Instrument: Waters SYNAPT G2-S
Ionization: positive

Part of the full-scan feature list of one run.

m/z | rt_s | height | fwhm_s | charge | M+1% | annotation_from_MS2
490.263 | 377 | 1.7e4 | 12 | - | - |
235.131 | 377 | 1.4e4 | 17 | - | - |
464.300 | 377 | 1.2e4 | 29 | - | - |
398.253 | 377 | 9.9e3 | 17 | - | - |
281.172 | 377 | 7.4e3 | 17 | - | - |
297.167 | 377 | 7.1e3 | 17 | - | - |
433.195 | 377 | 6.0e3 | 17 | - | - |
195.138 | 377 | 5.6e3 | 21 | - | - |
121.101 | 377 | 5.4e3 | 41 | - | - |
360.273 | 377 | 4.7e3 | 26 | - | - |
217.032 | 377 | 4.7e3 | 21 | - | - |
372.274 | 377 | 4.2e3 | 21 | - | - |
333.243 | 377 | 4.1e3 | 24 | - | - |
133.102 | 377 | 3.6e3 | 62 | - | - |
159.117 | 377 | 3.5e3 | 75 | - | - |
409.146 | 377 | 3.4e3 | 34 | - | - |
177.127 | 377 | 3.2e3 | 55 | - | - |
221.154 | 377 | 3.1e3 | 67 | - | - |
358.258 | 380 | 7.6e4 | 16 | 1 | 20 |
288.159 | 380 | 6.4e4 | 21 | - | - |
365.120 | 380 | 4.2e4 | 16 | 1 | 16 |
505.239 | 380 | 2.3e4 | 12 | 1 | 28 |
289.219 | 380 | 1.6e4 | 16 | - | - |
149.096 | 380 | 1.1e4 | 16 | - | - |
253.195 | 380 | 9.6e3 | 33 | - | - |
245.154 | 380 | 9.1e3 | 21 | - | - |
310.142 | 380 | 7.6e3 | 29 | - | - |
189.090 | 380 | 4.9e3 | 43 | - | - |
229.143 | 380 | 4.5e3 | 21 | - | - |
203.070 | 380 | 4.4e3 | 43 | - | - |
263.163 | 380 | 3.9e3 | 41 | - | - |
395.240 | 380 | 3.0e3 | 41 | - | - |
253.143 | 385 | 1.3e4 | 41 | - | - |
354.227 | 385 | 9.7e3 | 24 | - | - |
165.091 | 385 | 9.4e3 | 12 | - | - |
397.147 | 385 | 5.5e3 | 24 | - | - |
427.193 | 385 | 4.6e3 | 24 | - | - |
277.142 | 385 | 4.4e3 | 36 | - | - |
367.136 | 389 | 7.0e4 | 17 | 1 | 17 |
287.200 | 389 | 6.0e4 | 17 | - | - | C19H27O2+
344.243 | 389 | 5.0e4 | 17 | 1 | 18 |
503.224 | 389 | 2.5e4 | 17 | - | - |
305.186 | 389 | 2.4e4 | 29 | 1 | 17 |
400.269 | 389 | 1.9e4 | 17 | - | - |
199.022 | 389 | 1.8e4 | 21 | - | - |
349.198 | 389 | 1.2e4 | 13 | - | - |
353.157 | 389 | 1.2e4 | 21 | - | - |
453.172 | 389 | 8.0e3 | 17 | - | - |
197.081 | 389 | 7.7e3 | 22 | - | - |
269.190 | 389 | 5.7e3 | 38 | - | - |
191.106 | 389 | 5.0e3 | 29 | - | - |
549.266 | 389 | 4.8e3 | 38 | - | - |
487.283 | 389 | 4.4e3 | 29 | - | - |
247.169 | 389 | 4.2e3 | 22 | - | - |
162.113 | 389 | 4.1e3 | 29 | - | - |
463.231 | 389 | 3.8e3 | 26 | - | - |
123.117 | 389 | 3.5e3 | 21 | - | - |
145.102 | 389 | 3.5e3 | 75 | - | - |
273.185 | 389 | 3.5e3 | 29 | - | - |
237.148 | 389 | 3.3e3 | 51 | - | - |
393.224 | 389 | 3.2e3 | 63 | - | - |
229.158 | 389 | 3.1e3 | 29 | - | - |
302.233 | 394 | 3.0e5 | 17 | 1 | 16 |
153.128 | 394 | 1.4e4 | 21 | - | - |
529.261 | 394 | 1.3e4 | 21 | - | - |
275.164 | 394 | 1.1e4 | 26 | - | - |
135.117 | 394 | 9.3e3 | 17 | - | - |
439.193 | 394 | 8.7e3 | 41 | 1 | 27 |
373.273 | 394 | 7.2e3 | 45 | - | - |
293.173 | 394 | 5.9e3 | 29 | - | - |
481.217 | 394 | 5.4e3 | 46 | - | - |
531.293 | 394 | 4.9e3 | 13 | - | - |
481.203 | 394 | 3.8e3 | 34 | - | - |
334.201 | 394 | 3.6e3 | 41 | - | - |
277.216 | 394 | 3.1e3 | 34 | - | - |
448.305 | 397 | 6.9e4 | 21 | - | - |
355.263 | 397 | 5.0e4 | 17 | 1 | 26 |
589.297 | 397 | 2.8e4 | 17 | 1 | 34 |
605.291 | 397 | 2.6e4 | 13 | - | - |
274.144 | 397 | 2.4e4 | 29 | - | - |
371.258 | 397 | 1.3e4 | 17 | - | - |
595.347 | 397 | 1.3e4 | 21 | - | - |
389.268 | 397 | 1.3e4 | 26 | - | - |
353.247 | 397 | 9.8e3 | 21 | - | - |
415.193 | 397 | 9.4e3 | 29 | - | - |
465.171 | 397 | 5.7e3 | 26 | - | - |
413.265 | 397 | 4.8e3 | 78 | 1 | 19 |
331.189 | 397 | 4.3e3 | 21 | - | - |
339.178 | 397 | 4.1e3 | 17 | - | - |
411.197 | 397 | 3.7e3 | 26 | - | - |
437.177 | 397 | 3.2e3 | 53 | - | - |
314.233 | 402 | 1.1e6 | 16 | 1 | 16 |
356.243 | 402 | 1.2e5 | 21 | 1 | 19 |
430.294 | 402 | 1.1e5 | 16 | 1 | 27 | C26H40NO4+
459.219 | 402 | 2.7e4 | 21 | - | - |
476.191 | 402 | 1.3e4 | 29 | - | - |
293.136 | 402 | 1.0e4 | 12 | - | - |
326.232 | 402 | 1.0e4 | 16 | - | - |
295.151 | 402 | 9.1e3 | 21 | - | - |
613.358 | 402 | 7.9e3 | 21 | - | - |
